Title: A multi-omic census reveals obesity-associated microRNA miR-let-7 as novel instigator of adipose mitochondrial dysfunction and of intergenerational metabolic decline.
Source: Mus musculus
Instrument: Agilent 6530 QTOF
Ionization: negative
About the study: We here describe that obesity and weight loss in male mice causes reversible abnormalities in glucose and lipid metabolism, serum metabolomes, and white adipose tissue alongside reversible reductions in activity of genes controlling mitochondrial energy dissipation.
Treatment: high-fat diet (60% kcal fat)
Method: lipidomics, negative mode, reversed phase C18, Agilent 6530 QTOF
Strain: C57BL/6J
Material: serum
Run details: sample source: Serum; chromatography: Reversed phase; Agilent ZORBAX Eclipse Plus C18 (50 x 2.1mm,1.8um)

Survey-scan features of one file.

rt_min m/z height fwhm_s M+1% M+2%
13.15 745.028 1.6e3 28 - -
13.15 401.131 1.3e3 9 - -
13.15 367.030 1.2e3 6 - -
13.15 529.009 2.4e3 3 - -
13.15 142.118 1.5e3 5 - -
13.15 676.989 1.2e3 13 - -
13.16 221.004 1.4e3 34 - -
13.16 359.188 1.1e3 6 - -
13.17 289.021 1.2e3 5 - -
13.18 101.001 2.4e3 6 - -
13.18 693.009 2.0e3 9 - -
13.18 446.206 1.5e3 9 - -
13.18 745.041 1.5e3 4 - -
13.18 374.999 1.3e3 14 - -
13.19 146.971 1.5e3 4 - -
13.19 629.023 1.4e3 64 - -
13.20 464.138 1.7e3 21 - -
13.20 309.177 1.5e3 19 - -
13.20 449.025 1.4e3 5 - -
13.20 373.204 1.3e3 81 - -
13.20 997.011 1.3e3 80 - -
13.20 337.233 1.1e3 7 - -
13.22 299.149 1.2e3 12 - -
13.22 711.020 1.2e3 22 - -
13.23 446.983 3.3e3 6 - -
13.23 155.032 1.7e3 4 - -
13.25 307.031 2.8e3 179 - -
13.25 775.008 1.7e3 16 - -
13.25 422.138 1.5e3 3 - -
13.25 486.997 1.3e3 2 - -
13.25 370.014 1.1e3 8 - -
13.25 195.086 1.1e3 5 - -
13.26 745.021 1.5e3 4 - -
13.26 325.186 1.3e3 17 - -
13.26 203.102 1.3e3 4 - -
13.27 520.969 2.1e3 24 - -
13.27 487.311 1.5e3 10 - -
13.27 400.150 1.3e3 12 - -
13.27 212.099 1.2e3 2 - -
13.27 297.243 1.2e3 3 - -
13.28 270.093 1.4e3 27 - -
13.29 101.002 2.3e3 2 - -
13.29 423.123 1.2e3 14 - -
13.29 851.004 1.1e3 25 - -
13.29 169.063 1.2e3 9 - -
13.29 198.040 1.2e3 5 - -
13.29 337.232 1.1e3 7 - -
13.30 142.119 1.3e3 5 - -
13.30 353.212 1.3e3 44 - -
13.31 382.137 1.4e3 19 - -
13.31 691.998 1.4e3 21 - -
13.31 212.103 1.4e3 8 - -
13.31 800.019 1.2e3 14 - -
13.32 724.999 1.4e3 33 - -
13.32 568.996 1.3e3 25 - -
13.32 359.189 1.2e3 36 - -
13.32 808.983 1.1e3 47 - -
13.32 239.007 1.1e3 6 - -
13.33 447.015 2.5e3 3 - -
13.33 155.030 1.8e3 4 - -
13.33 139.010 1.5e3 64 - -
13.33 446.206 1.5e3 9 - -
13.33 415.308 1.2e3 20 - -
13.34 283.034 2.8e3 23 - -
13.34 1080.983 1.3e3 43 - -
13.34 303.004 1.2e3 32 - -
13.34 225.028 2.4e3 17 - -
13.35 225.999 2.1e3 66 - -
13.35 702.026 1.1e3 5 - -
13.36 469.205 2.9e3 4 - -
13.36 827.019 1.1e3 14 - -
13.37 487.307 1.8e3 75 - -
13.37 848.986 1.6e3 164 - -
13.37 814.995 1.4e3 26 - -
13.38 446.983 2.9e3 3 - -
13.38 325.188 1.3e3 12 - -
13.38 179.063 1.3e3 13 - -
13.38 609.999 1.3e3 16 - -
13.39 101.004 2.2e3 3 - -
13.39 101.021 1.9e3 5 - -
13.39 203.035 1.9e3 80 - -
13.39 456.998 1.4e3 3 - -
13.39 155.083 1.2e3 12 - -
13.39 319.233 1.8e3 64 - -
13.39 198.045 1.4e3 9 - -
13.39 594.982 1.2e3 21 - -
13.39 99.011 1.1e3 3 - -
13.39 322.990 1.1e3 4 - -
13.40 447.034 3.0e3 3 33 -
13.41 529.006 2.6e3 6 - -
13.41 769.003 1.6e3 70 - -
13.41 233.033 1.4e3 23 - -
13.41 800.028 1.3e3 3 - -
13.42 1125.052 1.7e3 6 - -
13.42 547.021 1.3e3 35 - -
13.42 299.145 1.2e3 3 - -
13.43 363.989 1.2e3 25 - -
13.44 195.082 1.3e3 4 - -
13.44 456.031 1.3e3 6 - -
13.44 438.972 2.2e3 47 - -
13.44 146.973 1.7e3 17 - -
13.44 179.065 1.2e3 2 - -
13.44 203.102 1.2e3 4 - -
13.45 341.110 1.6e3 12 - -
13.45 384.175 1.2e3 4 - -
13.45 465.015 1.2e3 13 - -
13.45 410.320 1.1e3 4 - -
13.45 1094.980 1.1e3 17 - -
13.45 739.015 1.1e3 58 - -
13.45 725.005 1.1e3 5 - -
13.46 365.030 2.6e3 17 - -
13.46 142.119 1.4e3 3 - -
13.46 486.992 1.3e3 7 - -
13.46 367.036 1.2e3 7 - -
13.47 447.017 3.1e3 12 - -
13.47 253.037 1.8e3 4 - -
13.47 775.010 1.8e3 11 - -
13.47 650.997 1.4e3 18 - -
13.47 374.998 1.2e3 8 - -
13.47 531.019 1.2e3 6 - -
13.47 169.023 1.2e3 33 - -
13.47 261.138 1.2e3 4 - -
13.47 523.336 1.1e3 2 - -
13.48 169.064 1.3e3 8 - -
13.49 225.027 2.1e3 9 - -
13.49 745.034 1.7e3 28 - -
13.49 294.181 1.1e3 10 - -
13.49 270.098 1.1e3 4 - -
13.50 363.252 1.1e3 30 - -
13.51 529.015 2.0e3 5 - -
13.51 375.178 1.6e3 5 - -
13.51 261.141 1.1e3 13 - -
13.52 101.001 2.4e3 6 - -
13.52 227.204 1.7e3 56 - -
13.52 520.910 1.3e3 7 - -
13.52 446.203 1.2e3 7 - -
13.53 423.123 1.2e3 4 - -
13.53 1183.002 1.1e3 61 - -
13.54 327.116 1.2e3 16 - -
13.54 198.049 1.2e3 3 - -
13.54 456.029 1.1e3 9 - -
13.54 309.178 1.5e3 19 - -
13.54 171.101 1.1e3 23 - -
13.55 663.039 1.9e3 52 - -
13.55 155.030 1.8e3 10 - -
13.55 337.236 1.3e3 21 - -
13.55 446.208 1.2e3 6 - -
13.56 169.065 1.6e3 12 - -
13.56 217.126 1.4e3 3 - -
13.56 384.178 1.3e3 55 - -
13.56 486.998 1.2e3 2 - -
13.56 239.004 1.2e3 14 - -
13.57 325.185 1.3e3 9 - -
13.57 102.937 1.3e3 37 - -
13.58 422.133 1.7e3 19 - -
13.58 651.000 1.5e3 11 - -
13.58 286.188 1.2e3 60 - -
13.58 212.099 1.2e3 7 - -
13.58 859.015 1.1e3 12 - -
13.59 375.181 1.7e3 68 - -
13.59 422.995 1.3e3 21 - -
13.59 609.994 1.2e3 5 - -
13.59 356.970 1.2e3 10 - -
13.59 676.984 1.2e3 12 - -
13.60 303.003 1.6e3 3 - -
13.60 289.030 1.4e3 4 - -
13.60 375.001 1.3e3 16 - -
13.61 301.010 1.6e3 48 - -
13.61 289.023 1.3e3 5 - -
13.61 292.203 1.2e3 16 - -
13.62 155.030 1.5e3 3 - -
13.62 233.036 1.3e3 4 - -
13.62 179.067 1.2e3 6 - -
13.63 134.049 1.6e3 65 - -
13.63 174.005 1.1e3 14 - -
13.63 225.031 1.9e3 2 - -
13.63 939.003 1.2e3 10 - -
13.63 489.298 1.2e3 3 - -
13.63 933.003 1.1e3 7 - -
13.63 401.133 1.1e3 4 - -
13.64 775.004 1.9e3 6 - -
13.64 423.126 1.3e3 7 - -
13.64 363.140 1.1e3 18 - -
13.65 101.004 2.4e3 13 - -
13.65 531.013 1.5e3 19 - -
13.65 179.063 1.2e3 6 - -
13.65 656.885 1.2e3 3 - -
13.66 469.206 3.3e3 11 - -
13.66 792.859 1.5e3 8 - -
13.66 958.981 1.3e3 58 - -
13.67 446.206 1.4e3 27 - -
13.67 212.104 1.2e3 8 - -
13.68 857.012 1.4e3 23 - -
13.68 382.134 1.2e3 15 - -
13.68 289.029 1.2e3 3 - -
13.68 1176.984 1.2e3 14 - -
13.68 465.994 1.1e3 5 - -
13.68 170.009 1.1e3 9 - -
13.68 311.170 1.7e3 37 - -
13.68 457.002 1.5e3 26 - -
